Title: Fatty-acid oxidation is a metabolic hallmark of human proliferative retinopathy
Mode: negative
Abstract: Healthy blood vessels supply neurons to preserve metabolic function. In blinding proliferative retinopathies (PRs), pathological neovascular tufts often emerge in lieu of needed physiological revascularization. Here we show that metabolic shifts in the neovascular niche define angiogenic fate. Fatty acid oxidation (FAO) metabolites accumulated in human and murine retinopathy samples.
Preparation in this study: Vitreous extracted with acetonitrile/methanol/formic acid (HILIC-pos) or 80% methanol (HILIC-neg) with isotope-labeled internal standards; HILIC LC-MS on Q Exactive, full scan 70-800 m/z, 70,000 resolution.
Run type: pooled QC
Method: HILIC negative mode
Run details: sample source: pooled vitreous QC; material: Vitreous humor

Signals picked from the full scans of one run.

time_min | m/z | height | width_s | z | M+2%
12.89 | 89.024 | 9.0e5 | 3 | - | -
12.89 | 121.030 | 1.4e5 | 4 | - | -
12.89 | 136.991 | 3.8e5 | 17 | - | -
12.92 | 212.084 | 1.6e5 | 28 | - | -
12.92 | 184.381 | 1.9e5 | 2 | - | -
12.93 | 76.970 | 1.4e6 | 3 | - | -
12.93 | 89.024 | 9.1e5 | 1 | - | -
12.93 | 172.950 | 3.5e5 | 5 | - | -
12.94 | 89.024 | 9.0e5 | 2 | - | -
12.95 | 172.951 | 3.2e5 | 5 | - | -
12.96 | 165.051 | 1.7e5 | 12 | - | -
12.97 | 420.092 | 1.5e5 | 11 | - | -
12.98 | 212.086 | 1.4e5 | 5 | - | -
12.99 | 76.970 | 1.4e6 | 4 | - | -
12.99 | 314.929 | 1.5e5 | 49 | - | -
13.01 | 155.947 | 8.2e5 | 49 | - | -
13.01 | 121.030 | 1.7e5 | 24 | - | -
13.02 | 142.017 | 1.2e6 | 2 | - | -
13.02 | 95.980 | 4.0e5 | 14 | - | -
13.02 | 76.970 | 1.4e6 | 5 | - | -
13.02 | 172.951 | 3.8e5 | 7 | - | -
13.02 | 136.991 | 3.4e5 | 13 | - | -
13.02 | 96.977 | 2.9e5 | 119 | - | -
13.02 | 312.987 | 2.6e5 | 180 | - | -
13.09 | 89.024 | 7.7e5 | 2 | - | -
13.10 | 120.022 | 1.1e6 | 2 | - | -
13.12 | 213.707 | 3.1e5 | 42 | - | -
13.13 | 228.370 | 4.1e5 | 70 | - | -
13.13 | 76.970 | 1.4e6 | 3 | - | -
13.13 | 172.950 | 3.2e5 | 7 | - | -
13.14 | 89.024 | 8.9e5 | 4 | - | -
13.14 | 207.704 | 1.9e5 | 17 | - | -
13.14 | 120.022 | 8.8e5 | 4 | - | -
13.15 | 172.950 | 3.2e5 | 9 | - | -
13.15 | 356.049 | 3.2e5 | 29 | - | -
13.15 | 391.909 | 1.7e5 | 60 | - | -
13.16 | 89.024 | 8.1e5 | 1 | - | -
13.16 | 222.367 | 3.3e5 | 55 | 3 | -
13.19 | 76.970 | 1.5e6 | 2 | - | -
13.22 | 136.991 | 3.9e5 | 8 | - | -
13.22 | 199.044 | 2.6e5 | 20 | - | -
13.23 | 172.951 | 3.7e5 | 7 | - | -
13.24 | 76.970 | 1.3e6 | 2 | - | -
13.24 | 390.965 | 2.6e5 | 156 | - | -
13.25 | 89.024 | 1.0e6 | 4 | - | -
13.25 | 95.980 | 4.4e5 | 17 | - | -
13.27 | 243.034 | 1.6e6 | 28 | 3 | -
13.27 | 140.986 | 1.4e6 | 1 | - | -
13.27 | 233.978 | 1.4e6 | 1 | 1 | -
13.27 | 235.954 | 1.3e6 | 1 | - | -
13.27 | 234.976 | 1.0e6 | 1 | - | -
13.27 | 136.991 | 9.2e5 | 1 | - | -
13.27 | 310.957 | 7.3e5 | 1 | - | -
13.27 | 313.931 | 6.9e5 | 78 | - | -
13.27 | 274.060 | 6.8e5 | 1 | - | -
13.27 | 208.935 | 5.8e5 | 21 | - | -
13.27 | 293.945 | 5.5e5 | 3 | 1 | -
13.27 | 211.065 | 5.0e5 | 2 | - | -
13.27 | 370.923 | 4.2e5 | 1 | - | -
13.27 | 269.026 | 3.7e5 | 1 | 3 | -
13.27 | 294.943 | 3.7e5 | 3 | - | -
13.27 | 247.041 | 3.6e5 | 19 | - | -
13.27 | 218.963 | 3.4e5 | 1 | - | -
13.27 | 448.847 | 3.1e5 | 3 | 1 | 26
13.27 | 295.019 | 2.9e5 | 1 | 3 | -
13.27 | 253.075 | 2.5e5 | 2 | - | -
13.27 | 210.932 | 2.3e5 | 12 | - | -
13.27 | 257.070 | 1.5e5 | 2 | - | -
13.27 | 127.001 | 1.5e5 | 2 | - | -
13.28 | 120.022 | 5.6e5 | 3 | - | -
13.28 | 352.858 | 4.4e5 | 29 | - | -
13.28 | 142.017 | 3.3e5 | 13 | - | -
13.29 | 187.046 | 1.5e5 | 27 | - | -
13.30 | 76.970 | 1.4e6 | 3 | - | -
13.33 | 356.049 | 3.1e5 | 13 | - | -
13.34 | 136.991 | 3.8e5 | 4 | - | -
13.34 | 120.022 | 4.5e5 | 1 | - | -
13.34 | 172.951 | 3.3e5 | 7 | - | -
13.35 | 294.889 | 7.2e5 | 33 | - | -
13.36 | 120.022 | 4.7e5 | 2 | - | -
13.38 | 212.086 | 1.5e5 | 43 | - | -
13.39 | 356.551 | 1.6e5 | 14 | - | -
13.39 | 136.991 | 3.1e5 | 2 | - | -
13.42 | 172.950 | 3.4e5 | 5 | - | -
13.43 | 199.378 | 1.4e5 | 6 | 3 | -
13.45 | 293.891 | 1.0e6 | 33 | - | -
13.45 | 120.022 | 5.2e5 | 5 | - | -
13.46 | 172.951 | 3.3e5 | 4 | - | -
13.46 | 121.030 | 1.9e5 | 28 | - | -
13.48 | 233.978 | 1.4e6 | 1 | 1 | -
13.48 | 235.954 | 1.3e6 | 1 | - | -
13.48 | 140.986 | 1.1e6 | 1 | - | -
13.48 | 136.991 | 1.0e6 | 1 | - | -
13.48 | 234.976 | 1.0e6 | 1 | - | -
13.48 | 310.957 | 8.8e5 | 1 | - | -
13.48 | 274.060 | 7.3e5 | 1 | - | -
13.48 | 370.923 | 4.8e5 | 1 | - | -
13.48 | 218.963 | 4.1e5 | 1 | - | -
13.48 | 295.019 | 3.6e5 | 1 | 3 | -
13.48 | 286.105 | 2.2e5 | 2 | 1 | -
13.48 | 127.001 | 1.9e5 | 1 | - | -
13.48 | 257.070 | 1.9e5 | 2 | - | -
13.48 | 156.991 | 1.5e5 | 1 | - | -
13.48 | 269.360 | 1.4e5 | 2 | - | -
13.49 | 412.825 | 2.2e5 | 27 | - | -
13.51 | 365.055 | 1.3e6 | 170 | - | -
13.51 | 76.970 | 1.3e6 | 2 | - | -
13.51 | 89.024 | 1.1e6 | 6 | - | -
13.51 | 155.947 | 6.9e5 | 30 | - | -
13.51 | 172.951 | 3.8e5 | 6 | - | -
13.53 | 120.022 | 4.3e5 | 3 | - | -
13.55 | 243.702 | 1.6e5 | 16 | - | -
13.57 | 172.951 | 3.8e5 | 7 | - | -
13.58 | 76.970 | 1.3e6 | 4 | - | -
13.58 | 95.980 | 3.9e5 | 15 | - | -
13.60 | 76.970 | 1.1e6 | 1 | - | -
13.60 | 172.950 | 3.5e5 | 7 | - | -
13.63 | 76.970 | 1.2e6 | 2 | - | -
13.63 | 172.952 | 3.0e5 | 4 | - | -
13.66 | 89.024 | 1.1e6 | 2 | - | -
13.67 | 120.022 | 3.2e5 | 5 | - | -
13.68 | 76.970 | 1.2e6 | 3 | - | -
13.68 | 172.950 | 3.3e5 | 7 | - | -
13.71 | 115.004 | 1.4e5 | 24 | - | -
13.72 | 120.022 | 2.8e5 | 2 | - | -
13.73 | 76.970 | 1.1e6 | 2 | - | -
13.75 | 89.025 | 9.2e5 | 1 | - | -
13.75 | 120.022 | 2.7e5 | 2 | - | -
13.77 | 365.556 | 6.4e5 | 95 | - | -
13.77 | 117.019 | 1.4e5 | 6 | - | -
13.78 | 172.951 | 3.7e5 | 7 | - | -
13.79 | 89.024 | 1.2e6 | 3 | - | -
13.79 | 172.964 | 3.7e5 | 24 | - | -
13.79 | 199.044 | 3.6e5 | 23 | - | -
13.79 | 120.022 | 3.1e5 | 3 | - | -
13.80 | 184.381 | 2.2e5 | 14 | - | -
13.80 | 89.025 | 1.0e6 | 1 | - | -
13.82 | 89.024 | 1.2e6 | 1 | - | -
13.82 | 172.951 | 3.7e5 | 5 | - | -
13.82 | 120.022 | 2.8e5 | 2 | - | -
13.82 | 214.042 | 1.8e5 | 9 | - | -
13.84 | 76.970 | 1.3e6 | 7 | - | -
13.87 | 228.370 | 5.0e5 | 45 | - | -
13.87 | 76.970 | 1.4e6 | 3 | - | -
13.87 | 237.030 | 9.3e5 | 44 | 3 | -
13.87 | 116.929 | 3.5e5 | 52 | - | -
13.88 | 411.087 | 1.6e5 | 11 | - | -
13.89 | 172.951 | 3.7e5 | 5 | - | -
13.89 | 120.022 | 2.3e5 | 8 | - | -
13.89 | 212.065 | 1.5e5 | 14 | - | -
13.89 | 121.030 | 2.4e5 | 10 | - | -
13.89 | 117.019 | 1.6e5 | 28 | - | -
13.90 | 222.367 | 4.0e5 | 22 | 3 | -
13.90 | 213.707 | 3.7e5 | 44 | - | -
13.90 | 364.563 | 1.5e5 | 13 | - | -
13.90 | 76.970 | 1.3e6 | 1 | - | -
13.91 | 89.024 | 1.2e6 | 1 | - | -
13.91 | 410.585 | 4.9e5 | 23 | - | -
13.92 | 136.991 | 4.0e5 | 24 | - | -
13.92 | 228.705 | 2.5e5 | 2 | - | -
13.92 | 267.050 | 1.5e5 | 12 | - | -
13.93 | 199.378 | 1.5e5 | 13 | - | -
13.93 | 207.704 | 2.4e5 | 13 | 3 | -
13.94 | 273.053 | 3.2e5 | 18 | - | -
13.94 | 176.043 | 7.7e5 | 12 | - | -
13.95 | 172.951 | 4.1e5 | 8 | - | -
13.96 | 176.043 | 8.2e5 | 1 | - | -
13.96 | 105.019 | 3.0e5 | 14 | - | -
13.96 | 173.961 | 1.6e5 | 55 | - | -
13.97 | 175.954 | 2.6e5 | 60 | - | -
13.97 | 258.390 | 1.8e5 | 8 | - | -
13.99 | 95.980 | 4.7e5 | 18 | - | -
13.99 | 76.970 | 1.5e6 | 3 | - | -
13.99 | 410.084 | 9.1e5 | 26 | - | -
14.02 | 273.387 | 1.8e5 | 6 | - | -
14.03 | 76.970 | 1.5e6 | 2 | - | -
14.04 | 212.083 | 1.6e5 | 17 | - | -
14.04 | 172.966 | 4.1e5 | 58 | - | -
14.04 | 136.991 | 3.6e5 | 3 | - | -
14.04 | 175.051 | 1.5e5 | 18 | - | -
14.05 | 76.970 | 1.6e6 | 2 | - | -
14.06 | 310.036 | 2.5e5 | 31 | - | -
14.06 | 212.085 | 2.1e5 | 34 | - | -
14.07 | 176.043 | 9.0e5 | 6 | - | -
14.09 | 108.996 | 4.2e5 | 7 | - | -
14.09 | 76.970 | 1.6e6 | 2 | - | -
14.09 | 136.991 | 4.5e5 | 2 | - | -
14.10 | 172.950 | 4.2e5 | 12 | - | -
14.10 | 212.065 | 2.4e5 | 21 | - | -
14.10 | 365.223 | 1.7e5 | 44 | - | -
14.10 | 175.035 | 1.5e5 | 5 | - | -
14.10 | 89.024 | 1.5e6 | 2 | - | -
14.10 | 173.009 | 4.5e5 | 63 | - | -
14.10 | 119.017 | 4.0e5 | 20 | - | -
14.10 | 242.176 | 1.4e5 | 7 | - | -
14.11 | 172.968 | 1.7e5 | 6 | - | -
14.11 | 172.966 | 3.4e5 | 2 | - | -
14.12 | 108.996 | 5.3e5 | 2 | - | -
14.12 | 119.017 | 4.1e5 | 1 | - | -
14.12 | 554.372 | 2.1e5 | 40 | - | -
14.13 | 136.991 | 4.0e5 | 9 | - | -
14.14 | 635.360 | 1.4e5 | 27 | - | -
14.15 | 121.030 | 2.4e5 | 20 | - | -
14.15 | 214.082 | 1.5e5 | 25 | - | -
14.15 | 108.996 | 6.6e5 | 3 | - | -
14.16 | 172.966 | 4.2e5 | 51 | - | -
14.16 | 407.281 | 7.8e5 | 37 | - | -
14.16 | 468.286 | 4.0e5 | 46 | - | -
14.16 | 451.308 | 1.5e5 | 28 | - | -
14.16 | 388.089 | 1.5e5 | 10 | - | -
14.17 | 172.951 | 4.4e5 | 13 | - | -
14.18 | 95.980 | 4.7e5 | 6 | - | -
14.18 | 425.292 | 3.5e5 | 34 | 1 | -
14.18 | 138.020 | 1.8e5 | 29 | - | -
14.19 | 108.996 | 7.4e5 | 2 | - | -
14.20 | 175.035 | 1.5e5 | 8 | - | -
14.20 | 537.344 | 2.8e5 | 52 | - | -
14.21 | 433.297 | 7.8e5 | 47 | - | -
14.21 | 315.254 | 4.2e5 | 10 | 1 | -
14.24 | 108.996 | 6.9e5 | 2 | - | -
14.25 | 172.951 | 3.3e5 | 10 | - | -
14.25 | 511.328 | 1.6e6 | 50 | - | -
14.26 | 108.996 | 8.1e5 | 1 | - | -
14.26 | 95.980 | 4.6e5 | 10 | - | -
14.26 | 132.996 | 2.2e5 | 44 | - | -
14.26 | 215.074 | 2.1e5 | 60 | - | -
14.26 | 307.098 | 7.1e5 | 13 | - | -
14.26 | 514.303 | 3.4e5 | 37 | - | -
14.26 | 390.255 | 2.1e5 | 32 | - | -
14.26 | 599.382 | 1.9e5 | 34 | - | -
14.27 | 76.970 | 1.6e6 | 2 | - | -
14.27 | 485.313 | 6.1e5 | 44 | 1 | -
14.27 | 119.017 | 4.8e5 | 9 | - | -
14.27 | 494.302 | 3.4e5 | 59 | - | -
14.29 | 96.976 | 3.0e5 | 64 | - | -
14.30 | 119.017 | 4.6e5 | 2 | - | -
14.30 | 308.101 | 1.4e5 | 14 | - | -
14.30 | 212.086 | 2.7e5 | 20 | - | -
14.30 | 194.979 | 1.5e5 | 68 | - | -
14.31 | 108.996 | 8.8e5 | 3 | - | -
14.31 | 136.991 | 3.9e5 | 10 | - | -
14.31 | 175.036 | 1.8e5 | 7 | - | -
14.31 | 89.024 | 1.6e6 | 4 | - | -
14.31 | 512.331 | 4.4e5 | 45 | - | -
14.31 | 364.239 | 2.1e5 | 33 | - | -
14.31 | 691.388 | 1.4e5 | 41 | 1 | -
14.32 | 119.017 | 5.1e5 | 8 | - | -
14.32 | 493.318 | 1.8e5 | 36 | - | -
14.32 | 254.020 | 1.6e5 | 61 | - | -
14.32 | 313.042 | 2.4e5 | 82 | - | -
14.32 | 233.155 | 2.1e5 | 5 | - | -
14.32 | 449.292 | 1.9e5 | 31 | - | -
14.33 | 408.284 | 1.6e5 | 34 | - | -
14.33 | 434.300 | 1.9e5 | 32 | - | -
14.34 | 175.036 | 1.7e5 | 3 | - | -
14.35 | 89.024 | 1.6e6 | 3 | - | -
14.35 | 76.970 | 1.6e6 | 3 | - | -
14.36 | 172.947 | 1.6e5 | 4 | - | -
14.37 | 105.019 | 4.0e5 | 29 | - | -
14.38 | 108.996 | 8.6e5 | 4 | - | -
14.38 | 175.035 | 1.7e5 | 8 | - | -
14.38 | 497.313 | 1.4e5 | 10 | - | -
14.38 | 172.950 | 3.4e5 | 7 | - | -
14.38 | 212.067 | 2.3e5 | 4 | - | -
14.38 | 156.002 | 1.8e5 | 21 | - | -
14.39 | 212.065 | 2.4e5 | 23 | - | -
14.40 | 172.950 | 3.5e5 | 6 | - | -
14.40 | 108.996 | 9.0e5 | 2 | - | -
14.41 | 76.970 | 1.6e6 | 2 | - | -
14.41 | 211.065 | 4.9e5 | 104 | - | -
14.41 | 492.286 | 1.8e5 | 53 | - | -
14.42 | 172.951 | 3.2e5 | 11 | - | -
14.42 | 212.086 | 2.3e5 | 19 | - | -
14.42 | 214.082 | 1.5e5 | 33 | - | -
14.43 | 108.996 | 7.5e5 | 3 | - | -
14.43 | 467.302 | 1.8e5 | 30 | - | -
14.43 | 250.145 | 1.6e5 | 6 | 1 | -
14.44 | 274.060 | 5.6e5 | 76 | - | -
14.44 | 272.089 | 1.5e5 | 5 | 1 | -
14.44 | 540.318 | 1.4e5 | 24 | 1 | -
14.45 | 173.961 | 1.7e5 | 21 | - | -
14.47 | 108.996 | 7.8e5 | 2 | - | -
14.48 | 172.952 | 3.6e5 | 1 | - | -
14.50 | 199.170 | 1.6e5 | 13 | - | -
14.51 | 108.996 | 8.1e5 | 6 | - | -
14.52 | 175.035 | 1.7e5 | 4 | - | -
14.52 | 86.000 | 3.3e5 | 12 | - | -
14.52 | 212.067 | 1.8e5 | 1 | - | -
14.52 | 265.148 | 6.6e5 | 4 | 1 | -
14.52 | 337.206 | 2.0e5 | 5 | 1 | -
14.52 | 497.276 | 1.8e5 | 32 | - | -
14.54 | 105.019 | 3.4e5 | 5 | - | -
14.57 | 172.951 | 3.0e5 | 7 | - | -
14.57 | 311.169 | 2.9e5 | 7 | 1 | -
14.57 | 212.067 | 2.0e5 | 6 | - | -
14.57 | 138.020 | 1.6e5 | 16 | - | -
14.58 | 105.019 | 4.0e5 | 25 | - | -
14.58 | 172.950 | 2.9e5 | 3 | - | -
14.60 | 325.185 | 3.1e5 | 6 | - | -
14.61 | 108.996 | 7.5e5 | 2 | - | -
14.61 | 291.200 | 1.4e5 | 7 | - | -
14.62 | 173.962 | 1.4e5 | 3 | - | -
14.63 | 319.232 | 2.4e5 | 17 | 1 | -
14.63 | 305.216 | 6.4e5 | 10 | - | -
14.63 | 293.180 | 4.4e5 | 4 | 1 | -
14.63 | 227.202 | 8.5e5 | 6 | 1 | -
14.63 | 339.200 | 3.7e5 | 6 | 1 | -
14.63 | 175.037 | 1.6e5 | 3 | - | -
14.64 | 172.952 | 2.8e5 | 3 | - | -
14.65 | 307.195 | 2.1e5 | 5 | 1 | -
14.67 | 108.996 | 6.8e5 | 2 | - | -
14.67 | 172.968 | 2.5e5 | 3 | - | -
14.68 | 212.065 | 2.1e5 | 9 | - | -
14.69 | 250.145 | 3.2e5 | 5 | - | -
14.69 | 241.217 | 1.8e5 | 8 | - | -
14.73 | 281.249 | 3.4e5 | 7 | 1 | -
14.78 | 172.950 | 2.7e5 | 8 | - | -
14.79 | 195.051 | 2.6e5 | 85 | - | -
14.80 | 76.970 | 9.9e5 | 4 | - | -
14.80 | 256.236 | 9.1e5 | 7 | - | -
14.80 | 366.053 | 2.7e5 | 86 | - | -
14.80 | 212.086 | 1.9e5 | 12 | - | -
14.82 | 86.000 | 4.8e5 | 6 | - | -
14.83 | 108.996 | 7.5e5 | 1 | - | -
14.83 | 172.951 | 2.7e5 | 10 | - | -
14.84 | 119.017 | 4.0e5 | 8 | - | -
14.84 | 76.970 | 1.1e6 | 2 | - | -
14.84 | 175.036 | 1.9e5 | 5 | - | -
14.85 | 172.950 | 2.7e5 | 9 | - | -
14.85 | 212.065 | 2.1e5 | 13 | - | -
14.85 | 108.996 | 8.0e5 | 4 | - | -
14.85 | 119.017 | 3.9e5 | 10 | - | -
14.86 | 283.264 | 1.6e6 | 7 | 1 | -
14.86 | 175.035 | 1.7e5 | 7 | - | -
14.86 | 352.038 | 4.9e5 | 92 | - | -
14.87 | 212.085 | 1.9e5 | 5 | - | -
14.89 | 76.970 | 8.4e5 | 1 | - | -
14.91 | 249.977 | 2.3e5 | 17 | - | -
14.96 | 86.000 | 5.6e5 | 4 | - | -
14.96 | 172.951 | 2.5e5 | 9 | - | -
14.99 | 172.951 | 2.5e5 | 6 | - | -
15.00 | 172.952 | 1.9e5 | 2 | - | -
15.00 | 86.000 | 5.1e5 | 2 | - | -
15.02 | 86.000 | 5.4e5 | 2 | - | -
15.02 | 121.030 | 2.9e5 | 54 | - | -
15.02 | 175.036 | 1.7e5 | 5 | - | -
15.02 | 138.020 | 1.4e5 | 25 | - | -
15.03 | 119.017 | 3.1e5 | 2 | - | -
15.03 | 129.056 | 1.5e5 | 14 | - | -
15.03 | 76.970 | 4.7e5 | 2 | - | -
15.03 | 108.996 | 3.4e5 | 2 | - | -
15.04 | 116.072 | 1.5e5 | 81 | - | -
15.05 | 115.040 | 2.3e5 | 14 | - | -
15.05 | 90.028 | 1.4e5 | 12 | - | -
15.05 | 175.036 | 1.4e5 | 5 | - | -
15.07 | 156.013 | 1.0e6 | 97 | - | -
15.07 | 86.000 | 5.3e5 | 2 | - | -
15.07 | 76.970 | 5.3e5 | 2 | - | -
15.07 | 119.017 | 3.6e5 | 3 | - | -
15.08 | 108.996 | 5.2e5 | 3 | - | -
15.09 | 105.019 | 2.9e5 | 28 | - | -
15.10 | 105.989 | 3.2e5 | 51 | - | -
15.12 | 119.017 | 3.8e5 | 1 | - | -
15.14 | 76.970 | 9.1e5 | 3 | - | -
15.17 | 172.950 | 2.1e5 | 14 | - | -
15.19 | 212.064 | 3.5e5 | 7 | - | -
15.21 | 119.017 | 5.0e5 | 5 | - | -
15.21 | 175.050 | 1.8e5 | 14 | 1 | -
15.21 | 89.024 | 1.5e6 | 4 | - | -
15.22 | 172.966 | 2.1e5 | 21 | - | -
15.23 | 172.951 | 2.1e5 | 7 | - | -
15.25 | 119.017 | 5.4e5 | 3 | - | -
15.25 | 110.993 | 1.5e5 | 6 | - | -
15.27 | 172.950 | 2.0e5 | 7 | - | -
15.28 | 123.012 | 5.9e5 | 4 | - | -
15.30 | 89.024 | 1.3e6 | 2 | - | -
15.31 | 123.012 | 6.5e5 | 1 | - | -
15.31 | 110.993 | 1.9e5 | 2 | - | -
15.31 | 119.017 | 6.3e5 | 3 | - | -
15.32 | 89.024 | 1.3e6 | 3 | - | -
15.35 | 90.986 | 1.1e6 | 6 | - | -
15.38 | 78.967 | 1.5e5 | 1 | - | -
15.38 | 175.050 | 2.3e5 | 27 | - | -
15.39 | 89.024 | 1.4e6 | 6 | - | -
15.39 | 86.000 | 5.6e5 | 29 | - | -
15.39 | 172.950 | 2.0e5 | 13 | - | -
15.41 | 90.986 | 1.4e6 | 3 | - | -
15.42 | 175.037 | 2.5e5 | 3 | - | -
15.42 | 172.952 | 2.2e5 | 4 | - | -
15.42 | 119.017 | 8.0e5 | 7 | - | -
15.44 | 123.012 | 1.6e6 | 7 | - | -
15.45 | 141.001 | 1.5e5 | 2 | - | -
15.46 | 175.035 | 2.3e5 | 17 | - | -
15.46 | 89.024 | 1.2e6 | 4 | - | -
15.48 | 110.993 | 3.7e5 | 11 | - | -
15.49 | 212.058 | 1.7e5 | 8 | - | -
15.50 | 175.036 | 2.4e5 | 4 | - | -
15.50 | 390.255 | 1.5e5 | 1 | - | -
15.51 | 96.977 | 2.9e5 | 19 | - | -
15.51 | 212.061 | 2.6e5 | 8 | - | -
